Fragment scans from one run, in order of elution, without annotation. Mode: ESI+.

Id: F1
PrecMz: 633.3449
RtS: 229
masses: [87.043, 133.083, 180.100, 291.171, 349.183, 446.128, 630.332, 630.833, 631.328, 633.336]
heights: [55, 70, 78, 60, 74, 52, 171, 176, 125, 999]

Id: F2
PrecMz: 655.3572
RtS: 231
masses: [89.059, 133.087, 328.128, 349.176, 595.193, 652.347, 652.849, 653.355, 653.778, 655.352]
heights: [48, 70, 39, 43, 54, 156, 109, 45, 45, 999]

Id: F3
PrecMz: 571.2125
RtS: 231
masses: [180.102, 207.092, 208.093, 251.072, 305.103, 346.184, 404.176, 446.231, 569.198, 569.368]
heights: [294, 999, 201, 63, 63, 75, 59, 74, 85, 69]

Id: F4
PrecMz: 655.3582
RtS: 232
masses: [133.086, 177.110, 305.154, 349.184, 652.339, 652.837, 653.294, 653.357, 653.773, 655.352]
heights: [105, 76, 72, 92, 253, 104, 127, 91, 68, 999]

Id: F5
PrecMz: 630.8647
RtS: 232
masses: [89.060, 133.087, 144.078, 155.069, 261.134, 349.183, 525.289, 622.348, 628.271, 629.265]
heights: [595, 999, 330, 564, 510, 669, 503, 333, 374, 666]

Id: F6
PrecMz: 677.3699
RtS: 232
masses: [133.086, 155.068, 393.213, 522.226, 622.030, 674.359, 674.863, 675.253, 675.378, 677.363]
heights: [109, 60, 36, 45, 51, 155, 116, 34, 42, 999]

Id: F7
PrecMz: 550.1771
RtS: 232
masses: [178.086, 180.102, 264.124, 267.114, 313.072, 432.105, 464.133, 465.139, 547.150, 550.171]
heights: [170, 221, 131, 68, 110, 76, 412, 130, 68, 999]

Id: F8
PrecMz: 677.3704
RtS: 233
masses: [133.085, 155.070, 177.112, 219.122, 311.084, 674.278, 674.349, 675.306, 675.382, 677.362]
heights: [165, 80, 105, 66, 88, 60, 155, 143, 91, 999]

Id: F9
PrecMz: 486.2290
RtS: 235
masses: [138.092, 168.066, 180.102, 182.084, 290.119, 345.145, 346.150, 349.141, 350.143, 484.307]
heights: [478, 467, 260, 343, 179, 999, 290, 707, 238, 209]

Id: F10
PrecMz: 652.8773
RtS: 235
masses: [89.058, 133.087, 155.068, 199.096, 243.122, 287.146, 305.159, 341.143, 375.200, 650.284]
heights: [649, 999, 249, 209, 237, 256, 216, 486, 237, 210]

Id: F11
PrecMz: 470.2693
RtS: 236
masses: [110.072, 126.092, 156.075, 166.085, 180.100, 285.163, 344.173, 345.182, 346.185, 470.265]
heights: [116, 87, 112, 81, 95, 57, 71, 999, 235, 436]

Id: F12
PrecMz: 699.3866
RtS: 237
masses: [89.060, 133.085, 177.113, 261.131, 377.139, 696.370, 696.868, 697.364, 697.414, 699.378]
heights: [54, 89, 34, 35, 53, 191, 103, 50, 36, 999]

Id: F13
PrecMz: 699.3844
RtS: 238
masses: [89.060, 133.087, 177.113, 305.158, 375.199, 696.370, 696.875, 697.301, 697.375, 699.377]
heights: [69, 90, 50, 34, 25, 124, 114, 32, 34, 999]

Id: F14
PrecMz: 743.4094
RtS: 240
masses: [133.086, 177.114, 180.102, 239.146, 644.009, 740.388, 741.332, 741.392, 741.813, 743.402]
heights: [175, 95, 87, 72, 75, 222, 151, 146, 74, 999]

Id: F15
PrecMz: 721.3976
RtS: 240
masses: [87.043, 89.060, 133.085, 155.071, 710.398, 718.383, 718.882, 719.295, 719.380, 721.389]
heights: [35, 51, 59, 35, 29, 123, 83, 28, 48, 999]

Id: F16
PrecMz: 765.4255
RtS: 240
masses: [155.073, 185.129, 230.109, 643.996, 705.898, 762.408, 762.904, 763.317, 763.824, 765.418]
heights: [173, 88, 95, 79, 85, 95, 131, 160, 80, 999]

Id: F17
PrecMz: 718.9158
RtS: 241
masses: [89.058, 125.058, 133.086, 155.068, 177.111, 265.163, 327.205, 716.295, 716.781, 717.276]
heights: [268, 205, 999, 332, 612, 250, 244, 340, 298, 203]

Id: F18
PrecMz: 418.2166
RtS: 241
masses: [120.082, 162.090, 166.086, 174.058, 193.078, 207.094, 221.104, 249.144, 294.137, 295.141]
heights: [77, 85, 131, 90, 66, 115, 76, 96, 999, 147]

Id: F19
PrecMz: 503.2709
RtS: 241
masses: [89.059, 180.102, 202.064, 303.167, 305.149, 349.191, 481.266, 501.262, 501.590, 503.264]
heights: [127, 377, 218, 67, 72, 84, 104, 218, 200, 999]

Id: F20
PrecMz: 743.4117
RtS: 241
masses: [133.087, 177.112, 593.335, 732.421, 740.397, 740.905, 741.326, 741.400, 741.898, 743.404]
heights: [67, 36, 29, 24, 108, 94, 44, 42, 26, 999]

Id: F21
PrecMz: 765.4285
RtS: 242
masses: [111.045, 133.086, 177.121, 287.151, 305.155, 305.185, 481.275, 762.894, 763.418, 765.417]
heights: [61, 140, 65, 70, 65, 115, 80, 107, 109, 999]

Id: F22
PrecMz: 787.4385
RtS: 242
masses: [133.086, 155.070, 173.081, 177.114, 349.184, 784.417, 784.932, 785.315, 785.455, 787.431]
heights: [132, 84, 85, 119, 127, 196, 187, 77, 79, 999]

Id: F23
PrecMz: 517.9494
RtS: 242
masses: [155.071, 177.112, 180.103, 293.185, 305.161, 398.347, 445.078, 499.257, 515.938, 516.273]
heights: [267, 229, 351, 192, 229, 431, 359, 247, 999, 573]

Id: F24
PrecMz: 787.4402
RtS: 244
masses: [89.060, 133.086, 155.073, 173.079, 631.253, 784.324, 784.402, 784.919, 785.419, 787.431]
heights: [93, 78, 98, 62, 63, 74, 116, 151, 149, 999]

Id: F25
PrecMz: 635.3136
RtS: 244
masses: [180.103, 343.130, 344.130, 345.139, 450.204, 510.225, 511.226, 512.232, 513.229, 635.308]
heights: [10, 169, 38, 11, 15, 999, 301, 52, 13, 342]

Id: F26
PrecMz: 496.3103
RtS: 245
masses: [89.061, 123.045, 133.086, 138.091, 180.103, 184.074, 223.108, 398.342, 399.348, 400.345]
heights: [43, 61, 48, 52, 59, 160, 47, 999, 348, 46]

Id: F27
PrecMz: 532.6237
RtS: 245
masses: [89.059, 133.084, 283.177, 393.210, 481.264, 501.226, 525.296, 530.169, 530.614, 530.948]
heights: [371, 186, 202, 282, 185, 213, 229, 241, 991, 999]

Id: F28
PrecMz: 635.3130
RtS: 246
masses: [389.146, 507.206, 510.223, 511.225, 512.213, 513.218, 514.224, 593.328, 632.280, 635.307]
heights: [162, 232, 999, 222, 593, 254, 270, 128, 153, 277]

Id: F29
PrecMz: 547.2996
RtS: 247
masses: [180.102, 393.210, 426.191, 437.240, 481.258, 525.289, 526.175, 545.288, 545.617, 547.293]
heights: [184, 140, 62, 123, 118, 76, 66, 376, 160, 999]

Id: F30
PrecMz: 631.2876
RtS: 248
masses: [383.128, 401.139, 470.266, 506.196, 508.213, 509.214, 526.224, 595.348, 596.344, 631.280]
heights: [304, 785, 269, 284, 999, 290, 314, 408, 270, 207]

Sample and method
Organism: Homo sapiens
Acquired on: maXis
Preparation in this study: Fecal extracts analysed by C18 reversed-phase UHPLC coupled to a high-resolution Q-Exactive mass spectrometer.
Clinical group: Crohn's disease
Material: feces
Dataset: IBD Severity Part 2 Human Samples
